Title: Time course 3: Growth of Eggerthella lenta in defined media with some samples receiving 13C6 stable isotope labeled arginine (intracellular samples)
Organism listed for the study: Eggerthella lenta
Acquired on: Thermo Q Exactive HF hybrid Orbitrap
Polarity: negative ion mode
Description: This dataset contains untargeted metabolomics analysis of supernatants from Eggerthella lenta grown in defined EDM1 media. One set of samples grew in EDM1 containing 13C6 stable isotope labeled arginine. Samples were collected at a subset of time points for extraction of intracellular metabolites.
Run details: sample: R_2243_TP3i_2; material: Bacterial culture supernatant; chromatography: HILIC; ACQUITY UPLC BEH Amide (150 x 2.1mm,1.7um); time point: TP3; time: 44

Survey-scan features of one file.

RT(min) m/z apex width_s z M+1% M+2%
2.79 160.9356 4.1e4 40 - - -
2.79 112.9646 3.2e4 8 - - -
2.79 176.0230 2.8e4 14 - - -
2.79 221.0262 2.5e4 10 - - -
2.79 131.0136 2.4e4 14 - - -
2.79 161.0071 2.3e4 13 - - -
2.79 175.0206 1.4e4 17 - - -
2.79 202.0193 1.2e4 16 - - -
2.81 249.0212 4.4e4 13 - - -
2.81 158.0122 4.4e4 14 - - -
2.81 178.0182 3.6e4 24 - - -
2.81 177.0191 3.5e4 13 - - -
2.81 165.0225 2.9e4 16 - - -
2.81 174.0243 1.8e4 13 - - -
2.81 91.0001 1.7e4 4 - - -
2.81 131.0194 1.6e4 21 - - -
2.81 247.0286 1.6e4 11 - - -
2.81 157.0159 1.3e4 19 - - -
2.82 159.0085 5.5e4 15 - - -
2.82 248.0249 4.9e4 14 - - -
2.82 238.9125 2.7e4 24 - - -
2.82 220.0299 2.5e4 12 - - -
2.82 218.0134 2.5e4 9 - - -
2.82 133.9918 2.5e4 12 - - -
2.82 151.0197 2.0e4 26 - - -
2.82 157.0507 1.4e4 12 - - -
2.82 203.0158 1.4e4 11 - - -
2.83 159.9392 1.2e4 36 - - -
2.84 228.8838 1.4e4 29 - - -
2.86 130.0172 1.8e4 14 - - -
2.86 150.0234 1.6e4 21 - - -
2.86 195.0269 1.3e4 19 - - -
2.87 118.0510 1.0e5 19 - - -
2.87 202.9981 3.2e4 42 - - -
2.87 195.0115 1.9e4 21 - - -
2.87 152.0009 1.7e4 13 - - -
2.88 134.0143 9.5e4 27 - - -
2.88 61.0102 7.9e4 26 - - -
2.88 88.0089 7.8e4 28 - - -
2.88 168.0129 1.6e4 17 - - -
2.89 107.0129 3.7e4 28 - - -
2.89 164.9840 1.9e4 23 - - -
2.89 106.0165 1.8e4 38 - - -
2.92 212.1313 2.4e4 39 - - -
2.92 263.8526 2.2e4 32 - - -
2.92 178.0510 1.6e4 16 - - -
2.92 112.9809 1.5e4 16 - - -
2.93 184.9931 1.2e4 38 - - -
2.93 150.0021 1.2e4 32 - - -
2.98 165.0225 3.3e4 8 - - -
3.00 91.0198 4.9e4 9 - - -
3.00 205.8399 2.7e4 67 - - -
3.00 146.9712 1.8e4 12 - - -
3.00 190.9385 1.7e4 32 - - -
3.02 60.0138 1.7e4 20 - - -
3.02 106.0094 1.3e4 72 - - -
3.03 115.0401 7.2e4 16 - - -
3.03 140.9861 5.8e4 23 - - -
3.03 84.0092 3.0e4 91 - - -
3.05 112.9632 3.3e4 3 - - -
3.05 137.9912 1.4e4 36 - - -
3.05 390.8379 1.3e4 37 - - -
3.06 190.0545 1.1e5 9 - - -
3.06 260.9164 1.3e4 43 - - -
3.06 187.8155 1.2e4 23 - - -
3.10 87.0088 4.2e4 53 - - -
3.11 129.0558 9.7e4 38 - - -
3.11 112.9638 3.3e4 21 - - -
3.12 148.0616 2.2e4 13 - - -
3.12 146.9063 1.9e4 36 - - -
3.12 156.0303 1.2e4 31 - - -
3.13 212.0858 1.5e4 13 - - -
3.15 207.8369 2.4e4 83 - - -
3.15 146.9413 1.6e4 20 - - -
3.16 174.0595 3.1e4 31 - - -
3.16 112.9808 1.6e4 23 - - -
3.16 101.9809 1.4e4 59 - - -
3.17 90.9880 5.2e4 26 - - -
3.17 212.0189 2.3e4 14 - - -
3.17 191.0562 1.7e4 6 - - -
3.17 187.8130 1.5e4 20 - - -
3.17 231.8656 1.3e4 20 - - -
3.19 212.1293 1.7e4 8 - - -
3.19 102.9569 1.5e4 46 - - -
3.20 264.9475 1.6e4 27 - - -
3.21 130.0510 1.0e5 27 - - -
3.30 134.0142 3.8e4 7 - - -
3.31 218.1035 3.6e4 7 - - -
3.31 187.8574 1.8e4 8 - - -
3.32 146.9720 1.6e4 23 - - -
3.35 173.0401 1.2e4 6 - - -
3.36 171.0430 3.3e4 6 - - -
3.36 113.0082 3.1e4 23 - - -
3.36 190.9784 2.0e4 28 - - -
3.36 106.0095 1.6e4 38 - - -
3.36 190.9181 1.3e4 14 - - -
3.38 165.0225 3.8e4 25 - - -
3.38 357.2221 1.8e4 17 - - -
3.38 214.8684 1.6e4 22 - - -
3.39 326.9036 1.4e4 45 - - -
